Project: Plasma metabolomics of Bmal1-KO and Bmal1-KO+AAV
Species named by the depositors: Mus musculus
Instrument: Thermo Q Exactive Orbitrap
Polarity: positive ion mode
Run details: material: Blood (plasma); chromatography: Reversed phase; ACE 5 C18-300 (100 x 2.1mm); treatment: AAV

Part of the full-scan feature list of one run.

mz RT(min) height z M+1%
114.971 0.22 1.2e5 - -
139.039 0.23 2.3e5 - -
111.044 0.23 1.9e5 - -
167.106 0.23 1.8e5 - -
148.039 0.23 1.8e5 - -
115.039 0.23 1.6e5 - -
83.086 0.23 1.6e5 - -
123.080 0.23 1.5e5 - -
146.961 0.23 1.4e5 - -
87.044 0.23 8.1e5 - -
114.091 0.23 5.2e5 - -
109.101 0.23 3.9e5 - -
163.111 0.23 3.5e5 - -
153.091 0.23 3.4e5 - -
81.070 0.23 2.8e5 - -
117.055 0.23 2.3e5 - -
109.065 0.23 1.5e5 - -
135.117 0.23 1.4e5 - -
93.037 0.25 1.2e5 - -
89.060 0.25 3.7e5 - -
103.076 0.25 2.8e5 - -
119.034 0.25 1.3e5 - -
117.091 0.26 3.8e5 - -
125.060 0.26 2.4e5 1 8
145.122 0.28 3.8e5 - -
144.956 0.29 2.9e5 - -
159.137 0.29 2.0e5 - -
131.106 0.29 1.9e5 - -
135.945 0.32 3.5e5 - -
87.081 0.32 1.2e5 - -
162.967 0.38 3.1e5 - -
106.992 0.38 1.5e5 - -
97.008 0.41 1.7e5 - -
125.002 0.51 1.7e5 - -
139.982 0.56 3.3e5 - -
156.042 0.59 9.1e5 - -
83.038 0.60 5.9e5 - -
107.049 0.60 8.6e5 - -
146.165 0.60 5.0e5 - -
373.097 0.60 1.9e5 - -
219.174 0.61 4.9e5 - -
137.132 0.61 4.2e5 1 13
128.058 0.61 2.5e5 - -
223.063 0.61 1.5e5 - -
170.040 0.61 1.3e5 - -
83.038 0.62 1.1e6 - -
371.100 0.62 9.3e5 - -
142.035 0.62 3.9e5 - -
121.065 0.62 3.7e5 - -
97.534 0.62 3.7e5 - -
169.045 0.62 2.9e5 - -
134.995 0.62 6.4e5 - -
148.027 0.62 6.3e5 - -
147.030 0.62 4.9e5 - -
70.515 0.62 3.9e5 - -
80.016 0.62 2.3e5 - -
71.030 0.63 5.0e5 - -
73.065 0.63 3.0e5 - -
113.010 0.63 2.3e5 - -
79.517 0.63 2.3e5 - -
125.011 0.63 2.2e5 - -
83.015 0.63 2.1e5 - -
146.996 0.63 1.9e5 - -
161.011 0.63 1.8e5 - -
103.521 0.63 1.7e5 - -
171.991 0.63 8.4e5 1 4
129.979 0.63 6.9e5 - -
100.033 0.63 4.2e5 - -
116.985 0.63 3.2e5 - -
97.992 0.63 2.3e5 - -
107.008 0.63 1.6e5 - -
149.029 0.63 1.3e5 - -
97.101 0.63 1.3e5 - -
174.024 0.63 1.0e6 1 17
92.523 0.63 8.3e5 - -
147.025 0.63 5.5e5 - -
88.525 0.63 4.4e5 - -
91.025 0.63 4.4e5 - -
372.101 0.63 3.7e5 - -
88.521 0.63 3.2e5 - -
145.034 0.63 3.2e5 - -
261.004 0.63 3.1e5 - -
72.009 0.63 2.4e5 - -
187.081 0.63 1.4e5 - -
253.179 0.63 1.4e5 - -
262.006 0.63 1.4e5 - -
84.081 0.64 7.3e5 - -
73.532 0.64 6.7e5 - -
147.989 0.64 2.1e5 - -
124.024 0.64 1.7e5 - -
115.495 0.64 1.4e5 - -
167.012 0.64 1.1e6 - -
202.970 0.64 1.9e5 - -
182.961 0.64 1.6e5 - -
144.992 0.64 5.0e5 1 14
82.023 0.64 2.7e5 - -
124.500 0.64 2.6e5 - -
159.013 0.64 2.2e5 - -
123.040 0.64 2.1e5 - -
174.991 0.64 2.0e5 - -
235.168 0.64 2.0e5 - -
89.545 0.64 1.9e5 - -
101.528 0.64 1.9e5 - -
163.002 0.64 1.7e5 - -
87.526 0.64 1.7e5 - -
177.024 0.64 1.5e5 - -
96.531 0.64 1.5e5 - -
84.038 0.64 1.4e5 - -
80.020 0.64 1.4e5 - -
241.999 0.65 1.1e6 1 27
102.034 0.65 7.4e5 - -
136.008 0.65 4.9e5 - -
70.980 0.65 2.6e5 - -
162.007 0.65 2.6e5 - -
88.953 0.65 2.5e5 - -
118.035 0.65 2.3e5 - -
127.003 0.65 2.1e5 - -
91.543 0.65 1.8e5 - -
176.022 0.65 1.7e5 - -
279.158 0.65 1.3e5 - -
200.972 0.65 6.8e5 - -
91.055 0.65 4.2e5 - -
97.029 0.65 3.6e5 - -
94.045 0.65 3.4e5 - -
86.026 0.65 2.5e5 - -
89.108 0.65 2.1e5 - -
93.016 0.65 2.0e5 - -
201.973 0.65 1.9e5 - -
106.963 0.65 1.7e5 - -
166.986 0.65 1.5e5 - -
234.960 0.65 7.3e5 1 16
198.939 0.65 6.5e5 - -
257.976 0.65 3.2e5 - -
91.524 0.65 2.7e5 - -
90.020 0.65 2.6e5 - -
94.521 0.65 1.3e5 - -
214.917 0.66 8.9e5 - -
239.966 0.66 5.9e5 1 19
157.083 0.66 5.1e5 - -
129.052 0.66 4.4e5 - -
116.071 0.66 2.9e5 - -
130.086 0.66 2.4e5 - -
239.088 0.66 2.2e5 - -
328.897 0.66 1.3e5 - -
330.930 0.66 1.2e5 - -
147.112 0.66 9.9e5 1 8
232.927 0.66 7.5e5 - -
171.099 0.66 1.6e5 - -
250.938 0.66 1.3e5 - -
255.943 0.66 1.2e5 - -
266.926 0.67 5.7e5 1 14
334.913 0.67 5.7e5 1 20
282.904 0.67 4.0e5 - -
402.900 0.67 3.8e5 - -
268.959 0.67 3.7e5 1 31
284.937 0.67 3.6e5 - -
350.890 0.67 3.1e5 - -
318.936 0.67 3.1e5 1 29
470.888 0.67 2.7e5 - -
136.969 0.67 2.3e5 - -
418.877 0.67 2.3e5 - -
538.876 0.67 2.0e5 1 19
486.864 0.67 1.9e5 - -
386.923 0.67 1.8e5 1 33
170.957 0.67 5.8e5 - -
154.980 0.67 3.5e5 - -
606.861 0.67 1.6e5 - -
674.849 0.67 1.2e5 - -
408.918 0.67 9.3e5 1 20
340.930 0.68 1.0e6 1 18
440.868 0.68 6.8e5 - -
492.881 0.68 6.7e5 1 10
560.868 0.68 5.0e5 1 14
628.855 0.68 4.3e5 1 14
476.905 0.68 4.2e5 1 25
372.881 0.68 4.2e5 - -
696.843 0.68 3.9e5 1 14
544.892 0.68 3.6e5 1 24
612.880 0.68 3.3e5 1 19
764.830 0.68 3.0e5 1 18
680.867 0.68 2.5e5 - -
644.829 0.68 2.5e5 - -
832.818 0.68 2.5e5 - -
236.907 0.68 2.1e5 - -
816.842 0.68 1.3e5 - -
508.856 0.68 3.3e5 - -
320.868 0.68 2.6e5 - -
576.843 0.68 2.5e5 - -
712.817 0.68 2.1e5 - -
748.855 0.68 2.0e5 - -
848.792 0.68 1.5e5 - -
900.803 0.68 1.3e5 - -
141.088 0.68 6.1e5 - -
456.842 0.68 1.5e5 - -
237.146 0.68 1.4e5 - -
780.804 0.69 1.7e5 - -
413.264 0.69 1.5e5 - -
710.848 0.69 1.3e5 - -
193.119 0.69 1.3e5 - -
916.778 0.69 1.2e5 - -
